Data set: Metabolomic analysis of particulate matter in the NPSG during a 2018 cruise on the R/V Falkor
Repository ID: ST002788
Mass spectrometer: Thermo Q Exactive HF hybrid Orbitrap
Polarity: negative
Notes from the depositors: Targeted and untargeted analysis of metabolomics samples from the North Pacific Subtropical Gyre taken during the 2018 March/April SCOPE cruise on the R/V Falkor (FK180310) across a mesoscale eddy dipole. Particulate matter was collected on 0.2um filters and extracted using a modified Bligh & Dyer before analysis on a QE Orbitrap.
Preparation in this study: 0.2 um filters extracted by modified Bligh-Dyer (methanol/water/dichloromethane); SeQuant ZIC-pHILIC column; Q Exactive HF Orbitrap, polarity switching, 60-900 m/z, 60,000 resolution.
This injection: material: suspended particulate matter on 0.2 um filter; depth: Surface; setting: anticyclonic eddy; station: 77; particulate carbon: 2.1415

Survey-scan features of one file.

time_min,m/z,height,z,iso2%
14.05,157.051,3.6e5,-,-
14.05,155.906,1.0e5,-,-
14.05,113.060,8.5e4,-,-
14.06,161.045,1.7e5,-,-
14.06,172.062,1.1e5,-,-
14.08,60.870,4.9e5,-,-
14.10,60.947,2.8e5,-,-
14.11,196.927,1.7e5,-,-
14.11,149.962,1.2e5,-,-
14.13,61.004,2.0e5,-,-
14.13,60.979,1.3e5,-,-
14.14,185.082,2.0e5,-,-
14.14,60.974,1.7e5,-,-
14.14,128.967,1.6e5,-,-
14.14,216.089,1.2e5,-,-
14.14,217.108,9.8e4,-,-
14.17,135.970,1.9e5,-,-
14.17,116.933,1.6e5,-,-
14.19,94.956,2.5e5,-,-
14.19,61.027,2.2e5,-,-
14.19,61.006,1.0e5,-,-
14.20,80.011,1.3e5,-,-
14.20,185.154,1.1e5,-,-
14.22,61.017,2.6e5,-,-
14.22,96.008,1.9e5,-,-
14.22,150.950,1.8e5,-,-
14.22,119.024,1.5e5,-,-
14.22,93.960,1.2e5,-,-
14.22,71.013,9.5e4,-,-
14.23,105.959,2.2e5,-,-
14.23,133.059,1.1e5,-,-
14.26,97.065,1.3e5,-,-
14.26,128.034,1.1e5,-,-
14.26,152.947,1.0e5,-,-
14.28,110.925,1.1e5,-,-
14.28,201.113,1.0e5,-,-
14.28,136.076,1.0e5,-,-
14.28,158.007,9.7e4,-,-
14.29,194.931,4.1e5,-,-
14.29,85.028,2.0e5,-,-
14.29,177.077,1.6e5,-,-
14.29,178.062,8.6e4,-,-
14.31,157.051,4.2e5,-,-
14.31,120.056,4.2e5,-,-
14.31,131.035,3.9e5,-,-
14.31,171.067,3.8e5,-,-
14.31,175.062,2.6e5,-,-
14.31,189.078,2.4e5,-,-
14.31,144.056,1.8e5,-,-
14.31,202.073,1.1e5,-,-
14.31,83.049,9.8e4,-,-
14.32,60.869,5.1e5,-,-
14.32,227.324,1.7e5,-,-
14.32,273.134,1.0e5,-,-
14.32,72.008,1.0e5,-,-
14.34,115.003,1.0e5,-,-
14.34,100.039,8.6e4,-,-
14.35,252.921,1.5e5,-,-
14.37,116.019,1.1e5,-,-
14.37,231.087,1.1e5,-,-
14.37,232.874,8.6e4,-,-
14.39,214.071,3.2e5,-,-
14.39,72.992,8.8e4,-,-
14.40,61.009,1.4e5,-,-
14.40,103.002,1.1e5,-,-
14.42,89.013,9.8e4,-,-
14.46,259.119,1.8e5,-,-
14.46,227.324,1.7e5,-,-
14.46,172.976,1.2e5,-,-
14.46,138.019,8.9e4,-,-
14.48,68.013,5.3e5,-,-
14.48,60.957,2.3e5,-,-
14.48,277.130,1.9e5,-,-
14.48,103.039,1.3e5,-,-
14.48,238.870,9.5e4,-,-
14.49,65.997,3.1e5,-,-
14.49,166.061,1.3e5,-,-
14.49,94.004,1.3e5,-,-
14.51,157.086,1.7e5,-,-
14.52,136.051,7.0e5,-,-
14.52,131.035,7.0e5,-,-
14.52,122.035,6.7e5,-,-
14.52,148.051,6.6e5,-,-
14.52,130.040,6.5e5,-,-
14.52,105.045,6.4e5,-,-
14.52,118.040,6.3e5,-,-
14.52,92.024,6.3e5,-,-
14.52,134.035,6.1e5,-,-
14.52,61.001,5.5e5,-,-
14.52,157.051,5.1e5,-,-
14.52,133.051,5.1e5,-,-
14.52,171.067,4.6e5,-,-
14.52,159.067,4.5e5,-,-
14.52,66.009,3.8e5,-,-
14.52,186.078,3.7e5,-,-
14.52,162.066,3.7e5,-,-
14.52,150.066,3.6e5,-,-
14.52,108.019,3.4e5,-,-
14.52,95.024,3.3e5,-,-
14.52,123.055,3.3e5,-,-
14.52,90.009,3.1e5,-,-
14.52,147.067,3.1e5,-,-
14.52,189.078,3.1e5,-,-
14.52,124.051,3.0e5,-,-
14.52,93.008,2.9e5,-,-
14.52,177.077,2.9e5,-,-
14.52,172.062,2.8e5,-,-
14.52,121.040,2.6e5,-,-
14.52,187.062,2.6e5,-,-
14.52,149.046,2.6e5,-,-
14.52,144.056,2.4e5,-,-
14.52,116.024,2.3e5,-,-
14.52,202.073,2.2e5,-,-
14.52,137.035,2.1e5,-,-
14.52,160.051,2.1e5,-,-
14.52,161.046,2.1e5,-,-
14.52,133.040,1.9e5,-,-
14.52,146.071,1.8e5,-,-
14.52,146.035,1.7e5,-,-
14.52,191.056,1.6e5,-,-
14.52,135.055,1.5e5,-,-
14.52,108.056,1.5e5,-,-
14.52,198.078,1.5e5,-,-
14.52,61.004,1.4e5,-,-
14.52,150.030,1.2e5,-,-
14.52,210.078,1.2e5,-,-
14.52,155.070,1.1e5,-,-
14.52,240.871,1.0e5,-,-
14.54,289.130,1.2e5,-,-
14.54,94.963,1.1e5,-,-
14.55,61.027,2.7e5,-,-
14.55,112.998,1.2e5,-,-
14.55,156.902,8.6e4,-,-
14.58,97.065,1.3e5,-,-
14.58,165.019,9.2e4,-,-
14.58,158.007,8.9e4,-,-
14.60,60.957,1.9e5,-,-
14.62,131.035,6.3e5,-,-
14.62,148.051,6.2e5,-,-
14.62,92.024,6.0e5,-,-
14.62,136.051,5.3e5,-,-
14.62,65.013,5.2e5,-,-
14.62,163.062,5.1e5,-,-
14.62,122.035,4.9e5,-,-
14.62,157.051,3.9e5,-,-
14.62,175.062,3.8e5,-,-
14.62,123.055,3.6e5,-,-
14.62,189.077,3.1e5,-,-
14.62,110.035,2.8e5,-,-
14.62,90.009,2.8e5,-,-
14.62,93.008,2.7e5,-,-
14.62,125.035,2.6e5,-,-
14.62,99.019,2.4e5,-,-
14.62,96.056,1.2e5,-,-
14.62,123.019,1.1e5,-,-
14.63,138.066,2.1e5,-,-
14.63,117.055,1.3e5,-,-
14.63,116.019,9.0e4,-,-
14.65,116.933,1.5e5,-,-
14.65,190.918,8.5e4,-,-
14.66,130.040,6.0e5,-,-
14.66,171.067,5.5e5,-,-
14.66,121.051,5.5e5,-,-
14.66,118.040,5.3e5,-,-
14.66,147.067,3.2e5,-,-
14.66,121.040,2.6e5,-,-
14.66,201.077,1.8e5,-,-
14.66,97.040,1.6e5,-,-
14.66,216.089,1.4e5,-,-
14.66,110.024,1.0e5,-,-
14.68,60.869,5.5e5,-,-
14.68,226.054,9.5e4,-,-
14.69,268.899,1.1e5,-,-
14.71,61.004,1.2e5,-,-
14.72,94.029,1.4e5,-,-
14.74,133.051,3.5e5,-,-
14.77,87.044,2.7e5,-,-
14.77,245.103,1.1e5,-,-
14.80,164.934,1.3e5,-,-
14.81,166.054,1.6e5,-,-
14.81,195.931,1.2e5,-,-
14.81,158.007,1.2e5,-,-
14.81,83.993,1.1e5,-,-
14.81,84.019,9.0e4,-,-
14.83,60.982,5.1e5,-,-
14.83,149.994,1.0e5,-,-
14.83,108.055,8.5e4,-,-
14.84,65.013,5.4e5,-,-
14.84,82.029,5.3e5,-,-
14.84,122.035,5.0e5,-,-
14.84,114.019,2.3e5,-,-
14.84,111.019,1.8e5,-,-
14.84,190.073,1.3e5,-,-
14.84,120.019,1.1e5,-,-
14.84,155.070,1.1e5,-,-
14.86,249.977,6.5e5,-,-
14.88,125.899,2.0e5,-,-
14.88,103.039,1.3e5,-,-
14.88,273.135,1.0e5,-,-
14.89,117.003,1.3e5,-,-
14.91,131.035,4.1e5,-,-
14.91,116.927,3.7e5,-,-
14.91,61.009,1.6e5,-,-
14.91,160.051,1.5e5,-,-
14.91,146.071,1.5e5,-,-
14.91,202.073,1.0e5,-,-
14.92,83.049,1.3e5,-,-
14.94,116.933,1.3e5,-,-
14.94,103.003,8.8e4,-,-
14.95,61.017,4.4e5,-,-
14.95,60.016,1.1e5,-,-
14.97,339.904,2.8e5,-,-
14.97,61.027,2.7e5,-,-
14.98,68.013,6.2e5,-,-
14.98,66.009,6.2e5,-,-
14.98,131.035,5.8e5,-,-
14.98,122.035,5.2e5,-,-
14.98,337.906,5.0e5,-,-
14.98,175.062,3.6e5,-,-
14.98,128.034,1.3e5,-,-
14.98,172.062,1.0e5,-,-
15.00,83.993,1.1e5,-,-
15.01,61.009,1.5e5,-,-
15.03,60.869,6.0e5,-,-
15.03,133.984,4.9e5,-,-
15.03,91.021,2.9e5,-,-
15.04,134.981,6.4e5,-,-
15.04,227.325,1.8e5,-,-
15.06,136.051,6.4e5,-,-
15.06,81.045,4.6e5,-,-
15.06,65.997,4.3e5,-,-
15.06,186.078,3.5e5,-,-
15.06,175.062,3.1e5,-,-
15.06,144.056,1.9e5,-,-
15.06,72.008,9.9e4,-,-
15.06,219.087,9.9e4,-,-
15.10,94.963,1.3e5,-,-
15.12,60.979,1.2e5,-,-
15.13,66.009,3.0e5,-,-
15.13,184.007,1.0e5,-,-
15.15,63.999,1.2e5,-,-
15.16,131.035,5.2e5,-,-
15.16,105.045,3.4e5,-,-
15.16,130.040,3.3e5,-,-
15.16,133.040,1.8e5,-,-
15.16,171.138,1.7e5,-,-
15.16,60.974,1.7e5,-,-
15.16,172.062,1.7e5,-,-
15.16,146.071,1.7e5,-,-
15.16,121.040,1.4e5,-,-
15.18,101.023,3.2e5,-,-
15.19,289.129,1.5e5,-,-
15.19,185.154,9.0e4,-,-
15.21,116.024,1.5e5,-,-
15.21,164.046,1.1e5,-,-
15.24,138.019,9.8e4,-,-
15.25,61.036,1.8e5,-,-
15.25,166.054,1.2e5,-,-
15.29,100.039,1.2e5,-,-
15.32,149.962,1.5e5,-,-
15.32,95.979,1.4e5,-,-
15.33,83.049,1.1e5,-,-
15.36,60.967,3.1e5,-,-
15.36,60.957,2.3e5,-,-
15.36,80.011,1.2e5,-,-
15.38,94.963,1.4e5,-,-
15.38,60.016,1.2e5,-,-
15.38,136.076,8.6e4,-,-
15.39,61.009,1.5e5,-,-
15.39,191.056,1.0e5,-,-
15.39,97.065,1.0e5,-,-
15.41,257.939,1.4e5,-,-
15.42,116.019,1.1e5,-,-
15.44,61.036,2.2e5,-,-
15.45,252.921,1.4e5,-,-
15.45,60.979,1.1e5,-,-
15.47,66.009,6.7e5,-,-
15.47,122.035,5.7e5,-,-
15.47,65.997,4.3e5,-,-
15.47,90.009,3.2e5,-,-
15.47,93.008,3.2e5,-,-
15.47,121.040,3.0e5,-,-
15.47,133.051,3.0e5,-,-
15.47,97.040,2.0e5,-,-
15.47,216.089,1.9e5,-,-
15.47,111.019,1.9e5,-,-
15.47,144.056,1.6e5,-,-
15.47,116.024,1.6e5,-,-
15.47,201.077,1.5e5,-,-
15.47,146.035,1.5e5,-,-
15.47,83.993,1.2e5,-,-
15.47,195.931,1.1e5,-,-
15.47,96.056,1.1e5,-,-
15.48,131.035,4.4e5,-,-
15.48,157.051,3.5e5,-,-
15.48,129.091,1.8e5,-,-
15.48,133.059,9.8e4,-,-
15.50,72.008,1.3e5,-,-
15.50,115.003,1.2e5,-,-
15.50,183.067,1.2e5,-,-
15.51,155.999,1.7e5,-,-
15.51,243.124,1.5e5,-,-
15.51,117.003,1.1e5,-,-
15.51,185.154,1.0e5,-,-
15.51,110.043,9.3e4,-,-
15.53,61.115,6.8e5,-,-
15.53,60.869,6.4e5,-,-
15.53,92.024,6.1e5,-,-
15.53,82.029,5.4e5,-,-
15.53,60.974,1.9e5,-,-
15.53,94.029,1.0e5,-,-
15.54,115.075,4.5e5,-,-
15.54,152.046,1.2e5,-,-
15.54,113.035,1.2e5,-,-
15.54,273.135,1.0e5,-,-
15.56,160.051,1.4e5,-,-
15.57,92.959,4.8e5,-,-
15.57,146.071,1.3e5,-,-
15.57,155.070,1.2e5,-,-
15.57,94.003,8.8e4,-,-
15.62,95.979,1.4e5,-,-
15.63,133.984,5.7e5,-,-
15.63,157.015,2.0e5,-,-
15.63,187.097,1.3e5,-,-
15.63,128.034,9.7e4,-,-
15.65,149.994,1.1e5,-,-
15.65,116.019,1.0e5,-,-
15.66,227.326,1.7e5,-,-
15.66,110.043,8.7e4,-,-
15.69,123.019,1.2e5,-,-
15.76,61.036,1.6e5,-,-
15.76,116.933,1.2e5,-,-
15.76,96.911,9.6e4,-,-
15.77,83.049,1.2e5,-,-
15.79,60.869,5.1e5,-,-
15.79,66.009,2.8e5,-,-
15.79,72.008,1.5e5,-,-
15.79,213.149,1.4e5,-,-
15.79,60.979,1.2e5,-,-
15.79,210.078,9.8e4,-,-
15.80,158.007,1.4e5,-,-
15.80,103.039,1.3e5,-,-
15.80,83.993,9.7e4,-,-
15.82,60.957,2.8e5,-,-
15.82,114.935,1.9e5,-,-
15.82,227.201,1.0e5,-,-
15.85,138.937,2.0e5,-,-
15.85,192.972,2.0e5,-,-
15.85,113.060,9.9e4,-,-
15.86,194.905,1.5e5,-,-
15.86,165.019,1.3e5,-,-
15.86,134.071,1.3e5,-,-
15.86,207.953,9.3e4,-,-
15.88,209.009,1.4e5,-,-
15.88,112.998,1.2e5,-,-
15.91,146.035,1.7e5,-,-
15.91,133.040,1.3e5,-,-
15.91,96.056,1.1e5,-,-
15.92,60.869,5.5e5,-,-
15.92,118.040,4.2e5,-,-
15.92,131.035,4.1e5,-,-
15.92,121.051,4.1e5,-,-
15.92,61.002,3.9e5,-,-
15.92,97.065,1.3e5,-,-
15.92,116.024,1.2e5,-,-
15.92,202.073,1.2e5,-,-
15.92,190.073,1.1e5,-,-
15.92,174.067,1.1e5,-,-
15.92,117.928,9.9e4,-,-
15.92,289.129,9.4e4,-,-
15.92,185.154,9.0e4,-,-
15.94,61.017,4.4e5,-,-
15.94,60.967,4.2e5,-,-
15.94,60.947,2.5e5,-,-
15.94,61.036,2.4e5,-,-
15.94,61.027,1.8e5,-,-
15.94,89.013,1.4e5,-,-
15.97,60.980,1.5e5,-,-
15.97,150.030,1.3e5,-,-
15.97,115.002,1.3e5,-,-
15.97,99.925,9.6e4,-,-
15.98,61.007,1.9e5,-,-
15.98,60.975,1.4e5,-,-
15.98,166.054,1.2e5,-,-
15.98,133.059,1.0e5,-,-
16.00,114.935,1.8e5,-,-
16.00,134.960,1.6e5,-,-
16.01,111.019,1.4e5,-,-
16.01,94.029,1.2e5,-,-
16.01,134.071,1.2e5,-,-
16.04,123.019,1.1e5,-,-
16.04,194.905,1.1e5,-,-
16.06,116.019,8.8e4,-,-
16.07,226.054,9.0e4,-,-
16.09,216.089,1.8e5,-,-
16.09,184.062,1.5e5,-,-
16.10,217.108,9.8e4,-,-
16.12,61.027,2.3e5,-,-
16.12,289.130,1.3e5,-,-
16.12,147.029,9.3e4,-,-
